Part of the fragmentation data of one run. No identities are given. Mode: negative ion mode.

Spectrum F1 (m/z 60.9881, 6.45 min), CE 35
| m/z | rel. int. |
|---|---|
| 60.9918 | 100 |

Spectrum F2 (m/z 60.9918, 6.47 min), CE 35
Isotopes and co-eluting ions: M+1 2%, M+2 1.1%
| m/z | rel. int. |
|---|---|
| 60.9919 | 100 |

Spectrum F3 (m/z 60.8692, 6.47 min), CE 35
| m/z | rel. int. |
|---|---|
| 60.9919 | 100 |

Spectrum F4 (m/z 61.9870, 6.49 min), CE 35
| m/z | rel. int. |
|---|---|
| 61.9952 | 61 |
| 61.9872 | 100 |
| 60.9919 | 1 |

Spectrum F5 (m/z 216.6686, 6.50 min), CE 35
| m/z | rel. int. |
|---|---|
| 153.2246 | 53 |
| 98.5449 | 40 |
| 84.4219 | 47 |
| 78.9176 | 100 |
| 76.7255 | 36 |
| 53.2602 | 40 |

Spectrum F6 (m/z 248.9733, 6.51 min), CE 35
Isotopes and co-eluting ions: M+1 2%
| m/z | rel. int. |
|---|---|
| 248.9732 | 100 |
| 217.7133 | 1 |

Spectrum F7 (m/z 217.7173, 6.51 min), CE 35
| m/z | rel. int. |
|---|---|
| 152.0008 | 100 |
| 148.9803 | 93 |
| 124.0323 | 83 |
| 65.0538 | 86 |
| 51.9414 | 76 |

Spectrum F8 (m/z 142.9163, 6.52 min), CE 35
| m/z | rel. int. |
|---|---|
| 112.7159 | 100 |
| 99.3575 | 82 |
| 93.8072 | 78 |
| 62.9766 | 93 |
| 56.7517 | 90 |
| 53.2358 | 81 |
| 51.4727 | 81 |

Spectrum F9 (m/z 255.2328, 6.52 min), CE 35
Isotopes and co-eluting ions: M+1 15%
| m/z | rel. int. |
|---|---|
| 255.2330 | 100 |
| 180.1279 | 1 |
| 126.0824 | 1 |
| 79.0099 | 1 |

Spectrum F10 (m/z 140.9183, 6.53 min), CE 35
| m/z | rel. int. |
|---|---|
| 137.5537 | 98 |
| 135.3791 | 91 |
| 105.7869 | 99 |
| 105.2785 | 96 |
| 97.5882 | 88 |
| 88.4932 | 92 |
| 70.6906 | 100 |
| 59.6180 | 100 |
| 51.1209 | 93 |

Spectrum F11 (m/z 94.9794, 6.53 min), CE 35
| m/z | rel. int. |
|---|---|
| 94.9794 | 49 |
| 76.9688 | 100 |

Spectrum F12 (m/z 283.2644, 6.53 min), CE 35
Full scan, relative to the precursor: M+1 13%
| m/z | rel. int. |
|---|---|
| 283.2643 | 100 |
| 217.0185 | 12 |
| 217.0042 | 8 |
| 153.1147 | 2 |
| 107.1198 | 1 |
| 95.0272 | 1 |
| 73.0790 | 1 |
| 59.0130 | 1 |

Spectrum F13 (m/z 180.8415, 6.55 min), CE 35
| m/z | rel. int. |
|---|---|
| 180.8413 | 100 |
| 99.9246 | 20 |
| 80.9156 | 3 |
| 78.9177 | 18 |

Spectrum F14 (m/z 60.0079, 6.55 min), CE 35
| m/z | rel. int. |
|---|---|
| 60.0078 | 100 |
| 59.9840 | 27 |

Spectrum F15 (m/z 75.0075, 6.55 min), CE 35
| m/z | rel. int. |
|---|---|
| 75.0075 | 100 |
| 71.8202 | 17 |
| 70.4371 | 21 |
| 59.9660 | 95 |

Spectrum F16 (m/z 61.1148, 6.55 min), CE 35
| m/z | rel. int. |
|---|---|
| 60.9919 | 100 |

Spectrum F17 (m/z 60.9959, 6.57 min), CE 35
| m/z | rel. int. |
|---|---|
| 60.9919 | 100 |

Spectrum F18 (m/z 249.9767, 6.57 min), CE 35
| m/z | rel. int. |
|---|---|
| 249.9774 | 100 |
| 227.8896 | 4 |
| 208.1941 | 3 |

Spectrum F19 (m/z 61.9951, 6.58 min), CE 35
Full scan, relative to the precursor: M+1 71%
| m/z | rel. int. |
|---|---|
| 61.9952 | 70 |
| 61.9871 | 100 |
| 60.9919 | 1 |

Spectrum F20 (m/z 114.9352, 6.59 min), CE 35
| m/z | rel. int. |
|---|---|
| 114.9352 | 100 |
| 85.9226 | 1 |
| 71.0490 | 2 |
| 57.0627 | 1 |

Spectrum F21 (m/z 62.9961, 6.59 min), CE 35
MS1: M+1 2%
| m/z | rel. int. |
|---|---|
| 62.9961 | 100 |
| 60.9918 | 1 |

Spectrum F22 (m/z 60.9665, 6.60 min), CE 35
| m/z | rel. int. |
|---|---|
| 60.9918 | 100 |

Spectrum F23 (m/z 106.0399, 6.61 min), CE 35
| m/z | rel. int. |
|---|---|
| 106.0399 | 100 |
| 76.0859 | 2 |
| 65.0133 | 17 |
| 64.0181 | 15 |

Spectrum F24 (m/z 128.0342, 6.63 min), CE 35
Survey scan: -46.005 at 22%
| m/z | rel. int. |
|---|---|
| 128.0342 | 100 |
| 114.6919 | 3 |
| 106.4795 | 3 |
| 90.2297 | 3 |
| 82.0285 | 4 |
| 80.2336 | 3 |
| 77.2996 | 3 |

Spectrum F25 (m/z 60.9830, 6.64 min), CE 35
| m/z | rel. int. |
|---|---|
| 60.9918 | 100 |

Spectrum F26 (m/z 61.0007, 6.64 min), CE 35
| m/z | rel. int. |
|---|---|
| 60.9918 | 100 |

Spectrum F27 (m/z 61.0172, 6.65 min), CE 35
| m/z | rel. int. |
|---|---|
| 60.9918 | 100 |

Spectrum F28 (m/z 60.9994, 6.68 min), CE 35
| m/z | rel. int. |
|---|---|
| 60.9918 | 100 |

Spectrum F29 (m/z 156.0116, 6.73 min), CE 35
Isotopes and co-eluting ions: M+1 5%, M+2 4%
| m/z | rel. int. |
|---|---|
| 156.0116 | 100 |
| 92.0494 | 71 |
| 79.9799 | 5 |
| 78.9721 | 4 |

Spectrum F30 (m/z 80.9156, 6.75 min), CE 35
| m/z | rel. int. |
|---|---|
| 80.9156 | 100 |

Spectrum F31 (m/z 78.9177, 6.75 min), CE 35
| m/z | rel. int. |
|---|---|
| 78.9176 | 100 |

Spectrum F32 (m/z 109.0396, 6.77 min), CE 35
| m/z | rel. int. |
|---|---|
| 109.0397 | 50 |
| 82.0286 | 18 |
| 76.9784 | 8 |
| 68.0130 | 9 |
| 67.0289 | 100 |

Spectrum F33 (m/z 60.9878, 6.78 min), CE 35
| m/z | rel. int. |
|---|---|
| 60.9919 | 100 |

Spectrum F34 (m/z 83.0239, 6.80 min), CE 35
| m/z | rel. int. |
|---|---|
| 83.0239 | 100 |
| 68.0004 | 3 |

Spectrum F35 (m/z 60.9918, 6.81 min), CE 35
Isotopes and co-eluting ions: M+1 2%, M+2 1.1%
| m/z | rel. int. |
|---|---|
| 60.9919 | 100 |

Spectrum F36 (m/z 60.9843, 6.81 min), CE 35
| m/z | rel. int. |
|---|---|
| 60.9919 | 100 |

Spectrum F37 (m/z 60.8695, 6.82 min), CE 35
| m/z | rel. int. |
|---|---|
| 60.9919 | 100 |

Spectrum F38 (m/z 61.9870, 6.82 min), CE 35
| m/z | rel. int. |
|---|---|
| 61.9952 | 87 |
| 61.9871 | 100 |
| 60.9919 | 1 |

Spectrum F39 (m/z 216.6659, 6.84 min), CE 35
| m/z | rel. int. |
|---|---|
| 187.5370 | 43 |
| 176.7487 | 48 |
| 146.6869 | 42 |
| 145.0145 | 41 |
| 123.4927 | 49 |
| 78.9178 | 100 |
| 77.3705 | 48 |
| 52.3120 | 37 |

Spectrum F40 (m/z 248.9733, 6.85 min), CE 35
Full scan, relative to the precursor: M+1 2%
| m/z | rel. int. |
|---|---|
| 248.9731 | 100 |

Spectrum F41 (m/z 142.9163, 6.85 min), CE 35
| m/z | rel. int. |
|---|---|
| 77.8639 | 96 |
| 72.8279 | 86 |
| 51.0462 | 100 |

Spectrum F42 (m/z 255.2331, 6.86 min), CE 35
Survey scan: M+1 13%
| m/z | rel. int. |
|---|---|
| 255.2329 | 100 |
| 232.7404 | 1 |
| 206.0852 | 1 |
| 174.8919 | 1 |
| 154.0347 | 1 |
| 115.1038 | 1 |
| 66.9433 | 1 |

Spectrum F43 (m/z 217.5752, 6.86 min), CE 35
| m/z | rel. int. |
|---|---|
| 206.6311 | 77 |
| 153.6267 | 100 |
| 143.7727 | 80 |
| 130.4058 | 100 |
| 114.1451 | 89 |
| 108.8998 | 88 |
| 103.7084 | 75 |
| 101.5215 | 82 |
| 99.4784 | 85 |
| 97.6040 | 82 |
| 78.5762 | 80 |
| 77.6726 | 81 |
| 76.0297 | 75 |
| 70.7276 | 75 |
| 68.3911 | 78 |
| 65.4482 | 80 |

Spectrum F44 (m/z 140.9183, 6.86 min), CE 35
| m/z | rel. int. |
|---|---|
| 112.0704 | 91 |
| 88.1007 | 83 |
| 72.0682 | 100 |
| 51.0778 | 71 |

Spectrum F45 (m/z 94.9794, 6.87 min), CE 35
| m/z | rel. int. |
|---|---|
| 94.9794 | 48 |
| 76.9688 | 100 |

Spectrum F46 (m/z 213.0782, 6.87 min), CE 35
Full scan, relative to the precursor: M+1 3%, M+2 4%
| m/z | rel. int. |
|---|---|
| 213.0782 | 100 |
| 157.0153 | 4 |
| 156.0118 | 2 |
| 149.1156 | 31 |
| 148.1125 | 2 |
| 147.1000 | 17 |
| 142.0041 | 6 |
| 141.0007 | 4 |
| 137.0461 | 3 |
| 136.0428 | 6 |
| 134.0273 | 2 |
| 93.0527 | 7 |
| 92.0494 | 7 |
| 65.9684 | 3 |
| 64.9690 | 46 |
| 63.9612 | 17 |

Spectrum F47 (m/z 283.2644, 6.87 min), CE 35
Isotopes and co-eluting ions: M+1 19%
| m/z | rel. int. |
|---|---|
| 283.2644 | 100 |
| 269.7514 | 2 |
| 245.2088 | 2 |
| 221.1925 | 1 |
| 217.0221 | 5 |
| 217.0082 | 16 |
| 154.1485 | 1 |
| 126.8730 | 1 |

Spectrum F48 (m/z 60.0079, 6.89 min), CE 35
| m/z | rel. int. |
|---|---|
| 60.0078 | 100 |
| 59.9840 | 23 |

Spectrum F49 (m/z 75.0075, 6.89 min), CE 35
| m/z | rel. int. |
|---|---|
| 75.0075 | 100 |
| 62.6337 | 13 |
| 59.9661 | 60 |

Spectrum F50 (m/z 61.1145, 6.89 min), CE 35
| m/z | rel. int. |
|---|---|
| 60.9919 | 100 |
| 60.9669 | 1 |

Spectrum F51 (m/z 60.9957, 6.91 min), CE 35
| m/z | rel. int. |
|---|---|
| 60.9919 | 100 |

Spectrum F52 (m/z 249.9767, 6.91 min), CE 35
| m/z | rel. int. |
|---|---|
| 249.9776 | 100 |
| 227.8920 | 6 |
| 147.0656 | 3 |
| 141.9934 | 3 |
| 91.8844 | 3 |

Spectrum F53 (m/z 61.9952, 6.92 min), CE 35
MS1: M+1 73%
| m/z | rel. int. |
|---|---|
| 61.9952 | 91 |
| 61.9872 | 100 |
| 61.9616 | 1 |
| 60.9918 | 1 |

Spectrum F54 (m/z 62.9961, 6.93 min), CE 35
| m/z | rel. int. |
|---|---|
| 62.9961 | 100 |

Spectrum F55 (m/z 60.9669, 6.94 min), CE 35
| m/z | rel. int. |
|---|---|
| 60.9918 | 100 |

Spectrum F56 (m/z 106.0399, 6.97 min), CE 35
| m/z | rel. int. |
|---|---|
| 106.0399 | 100 |
| 86.8983 | 2 |
| 65.0133 | 19 |
| 64.0180 | 15 |
| 57.0144 | 2 |

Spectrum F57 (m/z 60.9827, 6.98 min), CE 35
| m/z | rel. int. |
|---|---|
| 60.9918 | 100 |

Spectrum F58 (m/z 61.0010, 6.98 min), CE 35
| m/z | rel. int. |
|---|---|
| 60.9919 | 100 |

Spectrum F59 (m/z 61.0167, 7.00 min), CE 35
| m/z | rel. int. |
|---|---|
| 60.9919 | 100 |

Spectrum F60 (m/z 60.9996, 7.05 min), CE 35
| m/z | rel. int. |
|---|---|
| 60.9919 | 100 |

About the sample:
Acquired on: Thermo Scientific Q Exactive
This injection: run type: pooled QC; material: Suspended Marine Particulate Matter; has internal standards: FALSE; ms instrument: QE HF Orbitrap; Pooled; dilution factor: 1
Study: Glycine betaine uptake and metabolism in marine microbial communities
